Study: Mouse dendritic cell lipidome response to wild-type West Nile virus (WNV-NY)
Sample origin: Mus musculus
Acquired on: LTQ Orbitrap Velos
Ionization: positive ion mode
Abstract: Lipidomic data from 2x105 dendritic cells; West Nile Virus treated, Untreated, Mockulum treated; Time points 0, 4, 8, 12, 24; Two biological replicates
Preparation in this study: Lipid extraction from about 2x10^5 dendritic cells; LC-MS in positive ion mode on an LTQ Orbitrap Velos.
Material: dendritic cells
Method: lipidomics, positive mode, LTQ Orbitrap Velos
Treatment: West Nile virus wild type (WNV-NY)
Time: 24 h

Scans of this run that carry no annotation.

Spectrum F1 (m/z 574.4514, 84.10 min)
intense (> 20 %): 128.1687 142.0047 293.1205 514.4012 528.6385 556.2815 557.5529. moderate (5–20 %): 387.1692 403.3456 433.1402 461.2153 499.8049 525.6406 538.0708.

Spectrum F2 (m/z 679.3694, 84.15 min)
intense (> 20 %): 661.7330 662.5984. moderate (5–20 %): 270.8120 385.3948 439.2041 479.3627 519.2762 537.5488 577.5555 591.6135 617.4506 635.3931 637.2253 645.1440.

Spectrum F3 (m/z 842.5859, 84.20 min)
intense (> 20 %): 417.1718 533.5936 551.4495 610.3802 695.4457 709.2393 748.4521 771.8765 787.6488 796.8776 810.0719 824.0488 824.8116 834.3312.

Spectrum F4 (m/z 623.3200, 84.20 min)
intense (> 20 %): 117.0110 147.1180 148.1212 223.0535 244.9990 314.9268 433.1573 434.1604 435.1642 623.3216. moderate (5–20 %): 165.0317 271.2075 272.2110 273.2141.

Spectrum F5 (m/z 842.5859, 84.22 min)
intense (> 20 %): 184.0760 392.3694 393.1893 405.4620 588.5483 612.4302 684.2926 750.7288 787.4218 795.7710 807.4059 812.9580 823.7872 824.9969.

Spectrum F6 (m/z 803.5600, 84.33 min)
intense (> 20 %): 219.1185 220.1774 709.4758 710.4044 730.5797 785.6991 786.5989. moderate (5–20 %): 203.0632 221.1944 357.1328 504.4522 505.4717 674.5460 767.0602.

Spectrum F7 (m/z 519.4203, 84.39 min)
intense (> 20 %): 459.3193 461.3014 501.3881 502.2682 503.2904. moderate (5–20 %): 193.1220 207.0754 291.3396 295.2610 387.7407 407.4021 423.4041 463.4772 504.3267.

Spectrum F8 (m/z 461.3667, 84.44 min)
intense (> 20 %): 99.1158 141.0675 155.0893 289.1156 303.1699 307.2629 321.1662. moderate (5–20 %): 148.9960 443.5156. faint (≤ 5 %): 291.2319 301.1931 385.4025 403.4964 419.1607.

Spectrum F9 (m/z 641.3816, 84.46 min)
intense (> 20 %): 195.0610 622.8674 623.6248 624.5234. moderate (5–20 %): 219.1048 284.2400 325.2877 337.2895 340.2637 397.3280 585.5765 607.1013 613.3543 627.4917.

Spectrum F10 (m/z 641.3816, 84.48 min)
intense (> 20 %): 194.9628 623.5636 624.3987. moderate (5–20 %): 283.2777 311.2611 340.1874 361.0959 431.4656 525.4362 565.3173 583.2954 584.1352 585.1996 606.6852.

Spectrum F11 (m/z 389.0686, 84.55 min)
intense (> 20 %): 371.2529 372.3092. moderate (5–20 %): 233.1725 259.0121 277.1360 301.2514 304.2936 319.3293 348.3222. faint (≤ 5 %): 249.1745 263.0955 274.1125 297.0154 345.4158.

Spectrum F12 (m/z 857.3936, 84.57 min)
intense (> 20 %): 339.3497 508.2248 577.7709 601.5322 634.6359 685.7208 731.7902 795.2119 796.3350 799.9561 811.9663 838.8157 839.9419 840.6842.

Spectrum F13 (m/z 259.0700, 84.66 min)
intense (> 20 %): 157.1642 200.0017 201.1388 213.1092 217.0965 241.2563. moderate (5–20 %): 129.1251 135.0466 149.1001 161.1501 189.1831 197.0914 238.9395 242.1118.

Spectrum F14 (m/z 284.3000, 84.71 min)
intense (> 20 %): 249.2755 266.1674 267.2611. moderate (5–20 %): 158.1017 247.2508. faint (≤ 5 %): 102.1254 110.1217 138.1476 150.0406 200.2505 214.2035 228.2399 242.2717 268.0328.

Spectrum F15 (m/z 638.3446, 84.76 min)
intense (> 20 %): 526.1865 582.2502. moderate (5–20 %): 393.0895 394.0914 525.1841 581.2474. faint (≤ 5 %): 337.0255 338.0295.

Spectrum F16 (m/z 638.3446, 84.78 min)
intense (> 20 %): 582.3068. moderate (5–20 %): 581.3166 583.2758 621.4562. faint (≤ 5 %): 526.2675 620.7245.

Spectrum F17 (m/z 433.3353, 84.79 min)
intense (> 20 %): 98.9850 149.0245. moderate (5–20 %): 147.1175 208.9546 210.9519 244.9994 321.0318 377.0934. faint (≤ 5 %): 116.8791 178.8828 215.8382 219.8238 338.1023.

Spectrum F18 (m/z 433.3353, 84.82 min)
intense (> 20 %): 85.0804 127.0740 141.0641 148.9712 275.0201 289.1447 293.2411 307.2572 320.9448 322.7623 377.1558. moderate (5–20 %): 99.0908 210.9221 416.3545.

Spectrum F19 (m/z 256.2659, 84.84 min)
intense (> 20 %): 179.9505 196.2490 238.2023 239.2434. moderate (5–20 %): 139.1692 153.1914 180.9969 197.1087 200.1687 210.1020 213.2275 228.2491 229.1490 239.9651.

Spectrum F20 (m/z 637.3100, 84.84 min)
intense (> 20 %): 581.2476 637.3099. moderate (5–20 %): 393.0890 525.1841.

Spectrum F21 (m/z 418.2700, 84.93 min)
intense (> 20 %): 345.4279 358.1166 361.1972 362.2104 400.4528 401.3059. moderate (5–20 %): 113.1487 318.2726 330.3297 336.3043 359.2499 363.0938 377.2886 383.2498.

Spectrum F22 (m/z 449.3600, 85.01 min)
intense (> 20 %): 85.1043 99.0171 141.0602 142.1287 289.3406 290.1711 291.2053 308.1916 309.2116 431.3117. moderate (5–20 %): 143.1538 148.9966 149.9686 433.1458.

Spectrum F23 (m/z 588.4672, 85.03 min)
intense (> 20 %): 142.1087 394.2267 434.3539 470.4113 517.3502 527.8582 552.2864 570.3164 571.4203. moderate (5–20 %): 128.0950 508.5154 514.3685 553.4806 569.0931.

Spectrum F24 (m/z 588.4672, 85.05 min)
intense (> 20 %): 142.0871 315.1474 370.1591 528.6249 543.6953 570.4850 571.5623. moderate (5–20 %): 280.2993 371.0906 458.2886 490.7891 527.3199 529.6440 573.5840.

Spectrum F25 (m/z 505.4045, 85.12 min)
intense (> 20 %): 487.3186 488.3245. moderate (5–20 %): 125.0973 181.2264 223.1735 249.0727 345.3138 349.7815 353.2832 417.0855 447.2237 449.4850 461.5374 463.5514.

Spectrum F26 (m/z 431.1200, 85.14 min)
intense (> 20 %): 98.9851 208.9549. moderate (5–20 %): 210.9518 316.9287 320.9227 361.0282. faint (≤ 5 %): 195.0384 237.0860 318.9237 413.0796.

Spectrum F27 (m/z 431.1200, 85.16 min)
intense (> 20 %): 237.1559 318.8880 320.9152 343.0431 413.3251. moderate (5–20 %): 209.0379 319.9174 322.0033 375.1880 414.2713. faint (≤ 5 %): 139.1682 341.0479 371.3553.

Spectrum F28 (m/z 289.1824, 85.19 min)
intense (> 20 %): 116.9098 172.9727 174.9157. moderate (5–20 %): 93.1250 98.9850 106.0879 121.0286 125.0014 144.9416 162.9751 175.9322 183.0960 224.9666 285.1378.

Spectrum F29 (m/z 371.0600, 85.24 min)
intense (> 20 %): 195.0378. moderate (5–20 %): 116.9690 268.9521 310.9993 329.0100 371.0574. faint (≤ 5 %): 118.9847 159.0164 192.8993 295.0045 353.0468.

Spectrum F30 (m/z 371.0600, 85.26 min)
intense (> 20 %): 194.9650 328.9673. moderate (5–20 %): 259.1709 294.9538 310.9518 353.1102 355.0595. faint (≤ 5 %): 129.0368 237.0544 269.0287 286.9572.

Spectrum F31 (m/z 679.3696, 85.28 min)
intense (> 20 %): 605.4349 620.0557 620.9984 643.5372 661.5118 662.4603. moderate (5–20 %): 293.2794 329.2428 421.3216 449.2117 491.2699 559.6072 563.9870 623.2987.

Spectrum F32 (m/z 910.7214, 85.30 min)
intense (> 20 %): 288.8137 524.7272 538.2534 608.6163 609.6112 650.3578 704.5691 713.4515 715.9083 771.3822 784.6158 785.3748 894.7874. moderate (5–20 %): 611.5402.

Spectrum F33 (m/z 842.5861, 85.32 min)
intense (> 20 %): 393.1809 561.3737 653.5453 672.1460 694.9994 711.6206 723.7262 782.3983 800.7865 820.1611 824.0814 824.8790 825.8639 834.2274.

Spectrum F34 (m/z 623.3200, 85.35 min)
intense (> 20 %): 117.0109 623.3214. moderate (5–20 %): 271.2066 272.2109 273.2140 353.1918 361.0989 417.1615 429.0676 433.1580 434.1615 435.1630 511.1946. faint (≤ 5 %): 510.1939.

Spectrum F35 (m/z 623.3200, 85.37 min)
intense (> 20 %): 417.1913 511.2645 566.3651 567.3060. moderate (5–20 %): 271.2512 273.2885 335.3678 336.2917 361.2135 429.1027 434.2577 510.3730 605.7892. faint (≤ 5 %): 272.2967.

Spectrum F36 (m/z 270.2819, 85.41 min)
intense (> 20 %): 158.0916 252.1672 253.1637. moderate (5–20 %): 210.1014 227.2350. faint (≤ 5 %): 71.0890 152.1913 159.1188 195.1065 228.2167 234.2781 238.1792 241.1773.

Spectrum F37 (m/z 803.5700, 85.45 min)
intense (> 20 %): 219.1438 220.1090 730.4688 785.8436 786.7633. moderate (5–20 %): 204.0542 221.1953 559.4968 560.5521 609.4628 622.5121 709.2285 710.3160 750.8125.

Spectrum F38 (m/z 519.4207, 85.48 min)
intense (> 20 %): 283.2859 431.2059 477.1821 501.3604 502.2989 503.3574. moderate (5–20 %): 209.0607 293.3358 311.2434 369.9931 392.4621 447.4438 475.1755 485.5364.

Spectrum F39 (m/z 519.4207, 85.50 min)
intense (> 20 %): 255.2347 311.3533 459.2769 463.3852 501.4917 502.2724 503.4128. moderate (5–20 %): 241.2446 281.1769 283.2932 419.1207 445.4225 491.5299 510.5757.

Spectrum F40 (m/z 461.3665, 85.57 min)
intense (> 20 %): 99.1142 141.1005 155.0680 289.0543 303.1351 307.2023 321.2145. moderate (5–20 %): 148.9823 255.1385 401.2507 443.4924. faint (≤ 5 %): 166.9974 311.3064 444.5291.

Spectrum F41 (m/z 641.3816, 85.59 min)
intense (> 20 %): 195.0531 265.1496 583.0342 585.2141 622.7407 623.8550 624.5398. moderate (5–20 %): 375.2795 499.7082 510.7080 561.1548 577.5629 599.3543 606.6571.

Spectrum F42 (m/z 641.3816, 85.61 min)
intense (> 20 %): 194.9568 522.7130 553.5481 581.1837 623.4415 624.3981. moderate (5–20 %): 235.2489 385.3318 395.3589 418.3906 452.9219 460.2116 565.5428 582.2245.

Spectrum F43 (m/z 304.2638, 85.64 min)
intense (> 20 %): 225.1008 244.2019 268.2806 269.2465 286.2261 287.1443 296.2801. moderate (5–20 %): 131.0675 166.1861 211.0683 219.8654 223.2029 262.2834 295.3637.

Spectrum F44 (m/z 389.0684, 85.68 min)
intense (> 20 %): 371.1591 372.2609. moderate (5–20 %): 111.1145 221.0884 248.2052 277.0366. faint (≤ 5 %): 195.1613 227.9467 235.2817 294.2767 300.7971 325.1250 331.3503 353.0078.

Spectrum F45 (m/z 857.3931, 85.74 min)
intense (> 20 %): 194.9273 839.6943. moderate (5–20 %): 324.2557 387.2672 463.4496 605.4674 704.5852 750.8267 768.9237 769.8938 799.0182 811.5448 827.6443 840.8412.

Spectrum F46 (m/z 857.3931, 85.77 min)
intense (> 20 %): 437.0541 521.3491 527.7237 559.4506 573.6499 675.6907 695.5397 754.8755 799.1445 821.9386 824.3907 838.9512 839.9486 841.1782.

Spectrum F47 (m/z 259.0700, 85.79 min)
intense (> 20 %): 175.0962 199.2429 203.2607 227.2163 241.1716. moderate (5–20 %): 115.1330 153.1853 157.1376 189.0730 215.1315 217.2032 218.0913 223.2680 241.8325.

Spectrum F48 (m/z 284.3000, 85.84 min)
intense (> 20 %): 249.2541 266.2427 267.2577. moderate (5–20 %): 158.1317 186.2285 256.3043. faint (≤ 5 %): 136.1815 138.1375 157.1486 164.1775 165.2167 172.1986 198.2462 223.0739.

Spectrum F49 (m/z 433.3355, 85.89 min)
intense (> 20 %): 98.9850 149.0244 244.9989. moderate (5–20 %): 147.1176 208.9553 210.9523 321.0302 321.7530 377.0933. faint (≤ 5 %): 124.1279 216.8143 284.8179 365.1609 365.9312.

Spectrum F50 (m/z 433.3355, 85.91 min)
intense (> 20 %): 127.0196 149.0573 275.1864 289.1459 293.1188 307.1977 321.0144 322.9569. moderate (5–20 %): 318.9404 320.3309 323.8717 377.1634 415.3683 416.2301.

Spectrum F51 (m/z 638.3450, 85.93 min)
intense (> 20 %): 526.1876 582.2504. moderate (5–20 %): 393.0885 394.0920 525.1836 581.2476. faint (≤ 5 %): 337.0247 470.1235.

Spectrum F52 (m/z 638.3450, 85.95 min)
intense (> 20 %): 582.2611. moderate (5–20 %): 581.2301 621.3599. faint (≤ 5 %): 526.3915 583.2161 620.6614.

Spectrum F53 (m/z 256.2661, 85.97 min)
intense (> 20 %): 179.9798 214.0969 224.2235 238.2093 239.2472. moderate (5–20 %): 84.0995 88.0293 98.1047 124.1659 160.1674 170.1964 172.2003 173.9515 196.1632.

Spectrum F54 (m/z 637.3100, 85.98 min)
intense (> 20 %): 581.2479 637.3101. moderate (5–20 %): 393.0889 525.1845.

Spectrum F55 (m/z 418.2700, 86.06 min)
intense (> 20 %): 304.1714 358.3053 360.3431 361.2971 362.1366 388.2667 400.4182 401.3411. moderate (5–20 %): 162.1020 165.0652 179.9704 295.1840 330.2997 336.8409.

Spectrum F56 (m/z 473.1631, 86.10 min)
intense (> 20 %): 116.9688 195.0374 237.0854. moderate (5–20 %): 121.1084 134.9791 168.8381 187.7773 240.0414 247.1245 308.8103 380.3335 411.9935 451.3791.

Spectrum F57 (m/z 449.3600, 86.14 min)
intense (> 20 %): 85.1024 141.1184 142.1443 289.0884 290.1512 291.2121 308.2524 309.2614. moderate (5–20 %): 143.1212 307.2386 393.3319 431.3698 432.1414. faint (≤ 5 %): 405.4323.

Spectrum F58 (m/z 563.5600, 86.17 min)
intense (> 20 %): 219.1143 237.2094 265.1932 282.2965 293.2122 325.2353 507.5592 545.6063 546.7774. moderate (5–20 %): 241.2596 251.1803 255.1966 313.2534 509.3600.

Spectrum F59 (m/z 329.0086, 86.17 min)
intense (> 20 %): 98.9850 116.9689 195.0375 268.2655. moderate (5–20 %): 184.8572 268.9520. faint (≤ 5 %): 118.9852 174.9928 187.1134 310.9975.

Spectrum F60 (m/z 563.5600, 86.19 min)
intense (> 20 %): 237.1357 251.2985 255.2621 282.3174 293.2558 313.2179 325.3187 327.3924 507.3329 545.5911 546.4525 547.0552. moderate (5–20 %): 489.2352 503.2748.

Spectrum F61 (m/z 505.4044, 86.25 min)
intense (> 20 %): 487.5019 488.3809. moderate (5–20 %): 197.2043 380.3579 392.4689 413.2738 447.3075 471.4622 478.3380 496.7446. faint (≤ 5 %): 209.2449 227.1930 265.7372 463.5066.

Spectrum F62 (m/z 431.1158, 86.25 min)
intense (> 20 %): 98.9850 208.9549. moderate (5–20 %): 210.9519 316.9281 361.0291 413.0800. faint (≤ 5 %): 155.0871 172.9774 195.0379 283.9618 287.1706 311.2945 358.1751 412.1370.

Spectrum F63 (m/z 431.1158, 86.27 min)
intense (> 20 %): 237.0592 318.8696 320.8780 375.1488 413.2270. moderate (5–20 %): 208.9216 211.0511 321.9908 343.1042 371.1125 414.1720. faint (≤ 5 %): 125.0298 195.1083 341.1079.

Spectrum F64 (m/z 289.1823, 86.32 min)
intense (> 20 %): 116.9099 172.9729 174.9156. moderate (5–20 %): 98.9850 106.0876 121.0306 125.0009 144.9411 162.9748 172.1679 174.9428 229.0348 274.0018.

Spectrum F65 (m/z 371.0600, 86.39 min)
intense (> 20 %): 328.9698. moderate (5–20 %): 194.9895 259.2556 294.9530 311.0270 353.0067 355.0480. faint (≤ 5 %): 129.0984 147.0732 241.1973 268.8844 312.9715.

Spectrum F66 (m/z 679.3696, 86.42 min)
intense (> 20 %): 619.5879 623.4337 661.5488 662.6053. moderate (5–20 %): 395.4191 450.0959 485.4949 495.3723 543.6823 549.3347 559.4348 567.4414 591.3384 652.3571.

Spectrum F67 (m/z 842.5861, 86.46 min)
intense (> 20 %): 561.3773 571.4983 585.6720 640.4808 686.6656 713.5717 783.8970 794.7202 807.7982 823.7158 824.7986 825.5950 826.2328. moderate (5–20 %): 523.7574.

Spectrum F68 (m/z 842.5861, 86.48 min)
intense (> 20 %): 477.3766 587.6857 599.7955 784.5665 787.5386 795.6042 805.1626 812.9215 824.0918 825.0286. moderate (5–20 %): 453.2067 662.3608 712.5266 754.5602.

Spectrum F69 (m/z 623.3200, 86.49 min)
intense (> 20 %): 623.3215. moderate (5–20 %): 117.0110 272.2117 273.2148 279.1165 361.0986 417.1622 429.0696 433.1568 434.1602 435.1635 510.1908 511.1942. faint (≤ 5 %): 280.1193.

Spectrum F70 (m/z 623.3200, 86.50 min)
intense (> 20 %): 417.1267 511.2463 566.2202 567.2856. moderate (5–20 %): 272.2317 273.2846 336.2230 337.2516 361.0974 429.1786 434.1763 510.2170 605.4553. faint (≤ 5 %): 568.4011.

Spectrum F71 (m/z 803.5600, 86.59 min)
intense (> 20 %): 219.2081 220.1608 221.1897 730.3833 786.1946. moderate (5–20 %): 204.0941 547.4688 634.6080 709.3746 743.7136 765.1625 767.1838 768.5389 785.1464.

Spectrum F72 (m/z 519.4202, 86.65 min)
intense (> 20 %): 223.1840 241.2380 253.1638 255.2182 283.2834 341.1534 361.9359 488.3694 501.5972 502.5947 503.3400. moderate (5–20 %): 195.1629 325.3725 393.3584.

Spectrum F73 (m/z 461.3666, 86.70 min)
intense (> 20 %): 99.1123 155.1089 289.1558 303.2397 307.2206 321.2988. moderate (5–20 %): 149.1586 301.9735 425.3417 443.4432. faint (≤ 5 %): 167.0799 290.2578 444.5031 452.9553.

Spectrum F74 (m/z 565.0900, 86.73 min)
intense (> 20 %): 371.0807 509.2386 547.5847. moderate (5–20 %): 327.3786 335.2605 453.0997 548.4531. faint (≤ 5 %): 215.1722 241.2541 271.2760 279.1943 377.7733 433.7054 546.5231.

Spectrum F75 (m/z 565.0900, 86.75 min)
intense (> 20 %): 309.3817 371.0482 509.2786. moderate (5–20 %): 271.2484 279.1098 281.2795 327.3346 335.1676 453.2229 547.6135 548.5173. faint (≤ 5 %): 215.0963 299.2793 546.5887.

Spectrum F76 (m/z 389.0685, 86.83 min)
intense (> 20 %): 371.2238 372.3530. moderate (5–20 %): 159.1505 221.2150 230.1913 277.2047 291.2448 305.2833 308.9109 319.3402 331.0914 333.0560 361.3215 381.3838.

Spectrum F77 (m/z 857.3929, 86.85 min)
intense (> 20 %): 474.4844 533.5253 583.3013 592.7075 601.5261 610.6187 663.4678 665.8672 693.1860 798.7303 820.8177 838.8972 839.7516 840.7661.

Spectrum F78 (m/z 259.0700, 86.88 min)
intense (> 20 %): 259.0670. moderate (5–20 %): 114.9145 156.9616 217.0197. faint (≤ 5 %): 93.0717 111.9157 116.9672 121.0287 123.9004 141.0955 175.1124 188.8076.

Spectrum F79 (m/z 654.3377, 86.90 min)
intense (> 20 %): 637.3217. faint (≤ 5 %): 297.3538 419.3878 594.4396 597.7485 598.4529 636.0513.

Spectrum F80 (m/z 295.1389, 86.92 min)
intense (> 20 %): 277.2527. moderate (5–20 %): 123.1066 165.1941 184.1235 235.0633 236.1606 237.1385 249.1847 250.0070 253.1337 263.2019 268.2979 278.1100. faint (≤ 5 %): 225.1009.

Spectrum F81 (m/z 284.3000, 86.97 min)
intense (> 20 %): 249.2409 266.2693 267.2325. moderate (5–20 %): 158.1356 247.2663 248.2336. faint (≤ 5 %): 102.1213 114.1298 136.0137 149.0765 186.1756 200.2349 223.0619 224.1947.

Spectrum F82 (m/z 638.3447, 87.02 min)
intense (> 20 %): 526.1873 582.2508. moderate (5–20 %): 393.0894 394.0932 525.1837 581.2473. faint (≤ 5 %): 147.1184 337.0270 470.1279.

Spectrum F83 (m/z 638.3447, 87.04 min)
intense (> 20 %): 582.3189. moderate (5–20 %): 581.3671 583.4033 621.4119. faint (≤ 5 %): 526.2725 620.6088.

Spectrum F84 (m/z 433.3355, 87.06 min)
intense (> 20 %): 98.9850 149.0245. moderate (5–20 %): 208.9547 210.9517 244.9989 321.0311 377.0906. faint (≤ 5 %): 129.8377 140.0304 147.1174 291.8583 328.7453 367.7689 383.3484.

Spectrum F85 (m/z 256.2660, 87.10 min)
intense (> 20 %): 181.0558 196.1387 238.2621 239.1801. moderate (5–20 %): 81.0879 112.1098 116.1069 169.2099 171.9908 180.0921 200.1707 224.2654 228.2871 240.1194.

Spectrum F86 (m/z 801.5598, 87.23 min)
intense (> 20 %): 219.1106. moderate (5–20 %): 203.1317 728.5098 783.8751 784.5829. faint (≤ 5 %): 559.5088 560.3438 782.6938.

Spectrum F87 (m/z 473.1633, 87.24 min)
intense (> 20 %): 116.9689 195.0377 237.0849. moderate (5–20 %): 189.8907 239.7951 264.8877 282.2842 306.9815 327.0572 401.8326 437.2764.

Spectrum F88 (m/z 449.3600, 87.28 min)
intense (> 20 %): 141.1049 142.1505 289.1345 290.1237 291.1305 308.1774 431.3694. moderate (5–20 %): 143.0755 149.0519 150.0618 307.2334 393.1889 417.3376 432.3313.

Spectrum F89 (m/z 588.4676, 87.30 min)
intense (> 20 %): 142.1712 156.0917 397.4198 459.1050 544.4398 570.5025 571.4412. moderate (5–20 %): 323.3886 427.1983 455.2600 458.1237 528.6284 537.5565 554.4649.

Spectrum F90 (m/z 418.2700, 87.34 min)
intense (> 20 %): 251.1719 358.3751 360.1966 361.1938 362.1569 376.2039 400.2840 401.3159 409.3709. moderate (5–20 %): 152.1053 237.1688 252.1566 306.1227 336.1820.

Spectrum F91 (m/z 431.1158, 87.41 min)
intense (> 20 %): 98.9849 208.9546. moderate (5–20 %): 210.9516 316.9279 361.0291 413.0795. faint (≤ 5 %): 100.1079 106.8766 149.0479 195.0372 216.9776 223.9237 311.2976 357.9547.
